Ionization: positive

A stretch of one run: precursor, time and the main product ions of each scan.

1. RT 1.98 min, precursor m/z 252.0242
57.0199 = 5;
62.9877 = 5;
72.0810 = 7;
82.0180 = 6;
90.9766 = 9;
93.0713 = 5;
95.0206 = 6;
111.0501 = 6;
113.8934 = 7;
137.0967 = 6;
168.0769 = 8;
252.0246 = 100

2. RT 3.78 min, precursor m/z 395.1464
61.0271 = 5;
81.0704 = 7;
101.0600 = 8;
111.8946 = 5;
165.1592 = 6;
187.9045 = 6;
193.8684 = 7;
208.0975 = 6;
216.9693 = 8;
262.7386 = 6;
272.1284 = 6;
279.2319 = 6;
290.1830 = 6;
298.8878 = 6;
350.0685 = 6;
388.0760 = 6;
395.1464 = 100

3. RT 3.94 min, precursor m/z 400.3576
98.0965 = 1;
400.3575 = 100

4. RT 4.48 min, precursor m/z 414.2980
55.0771 = 4;
69.9095 = 3;
70.9344 = 3;
81.0701 = 6;
95.0855 = 6;
118.0867 = 5;
135.1172 = 5;
137.0418 = 4;
159.1167 = 5;
261.9298 = 5;
414.2972 = 100

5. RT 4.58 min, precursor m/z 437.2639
60.0485 = 2;
62.9822 = 2;
81.0700 = 4;
93.0701 = 2;
99.0804 = 2;
101.0598 = 3;
109.1014 = 3;
123.0807 = 2;
141.0252 = 2;
151.8338 = 2;
219.9335 = 2;
233.1636 = 2;
258.1396 = 3;
270.1396 = 5;
271.1446 = 2;
273.2221 = 3;
284.1549 = 3;
437.2641 = 100

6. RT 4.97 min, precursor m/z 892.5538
53.9961 = 2;
68.9166 = 3;
91.8886 = 17;
104.8849 = 2;
107.9669 = 100;
146.9127 = 3;
243.8999 = 3;
257.9851 = 3;
415.2816 = 10;
416.2855 = 3;
428.6586 = 3;
437.2634 = 6;
488.5893 = 3;
500.2574 = 16;
501.2628 = 7;
584.7502 = 3;
645.1481 = 3;
813.5994 = 3

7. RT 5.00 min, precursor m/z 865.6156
80.9480 = 85;
82.9450 = 10;
91.8875 = 6;
103.9894 = 2;
115.9033 = 2;
133.1789 = 2;
163.1594 = 2;
282.7833 = 2;
332.0416 = 3;
357.2783 = 5;
437.2637 = 7;
473.2412 = 18;
473.2981 = 2;
473.3237 = 100;
474.2448 = 4;
474.3273 = 27;
475.2380 = 4;
769.5886 = 3

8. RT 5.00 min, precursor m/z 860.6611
89.0600 = 4;
107.0858 = 4;
133.0863 = 5;
145.1014 = 6;
213.1647 = 5;
227.1790 = 3;
294.0182 = 3;
339.1696 = 3;
379.3006 = 4;
397.3102 = 100;
398.3134 = 28;
403.0067 = 3;
415.3205 = 51;
416.3243 = 9;
423.9059 = 3;
468.3695 = 11;
710.1588 = 3;
847.2997 = 4

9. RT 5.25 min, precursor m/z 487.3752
64.0594 = 5;
69.0700 = 5;
80.9479 = 12;
90.9767 = 8;
96.1256 = 5;
119.0669 = 6;
119.0858 = 11;
135.1168 = 5;
135.9548 = 6;
137.0603 = 6;
143.8382 = 5;
158.8008 = 5;
158.9645 = 9;
216.9230 = 6;
226.9512 = 10;
457.0494 = 7;
457.2469 = 6;
487.3751 = 100

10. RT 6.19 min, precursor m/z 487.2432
51.0778 = 2;
52.9754 = 2;
62.0219 = 2;
62.9400 = 2;
80.0379 = 3;
80.9479 = 3;
90.9767 = 5;
102.8912 = 3;
209.7655 = 3;
216.9236 = 3;
246.2780 = 3;
303.2909 = 3;
343.2212 = 3;
367.3106 = 3;
419.2534 = 100;
420.2566 = 30;
487.2405 = 3

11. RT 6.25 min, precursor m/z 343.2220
50.9877 = 4;
51.9484 = 4;
57.0706 = 6;
71.0859 = 6;
88.0991 = 6;
89.0598 = 7;
90.9767 = 9;
91.8887 = 11;
105.0336 = 9;
131.9206 = 5;
155.8036 = 5;
163.0757 = 7;
199.1491 = 5;
212.2527 = 6;
265.7389 = 6;
293.8600 = 5;
314.1121 = 6;
343.2221 = 100

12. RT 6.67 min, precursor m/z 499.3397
52.9668 = 7;
64.0120 = 6;
90.9765 = 14;
95.0947 = 8;
105.0700 = 9;
109.1014 = 8;
149.1402 = 7;
158.9642 = 13;
232.1405 = 7;
241.2035 = 8;
252.1886 = 8;
346.1570 = 8;
417.3706 = 9;
484.4869 = 8;
499.3392 = 100

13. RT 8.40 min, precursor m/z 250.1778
80.9480 = 21;
84.9598 = 12;
90.9767 = 17;
105.1332 = 7;
121.0400 = 8;
175.1120 = 7;
187.0409 = 7;
204.9288 = 29;
208.9437 = 12;
215.0057 = 7;
224.9270 = 9;
226.9233 = 21;
226.9543 = 10;
227.9446 = 29;
228.9226 = 11;
233.1790 = 7;
250.1777 = 100

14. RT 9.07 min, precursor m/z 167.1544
84.9598 = 100;
89.0597 = 5;
102.9703 = 13;
109.0650 = 3;
120.9810 = 6;
125.9866 = 3;
128.0195 = 3;
143.9970 = 4;
146.0301 = 4;
167.1544 = 32
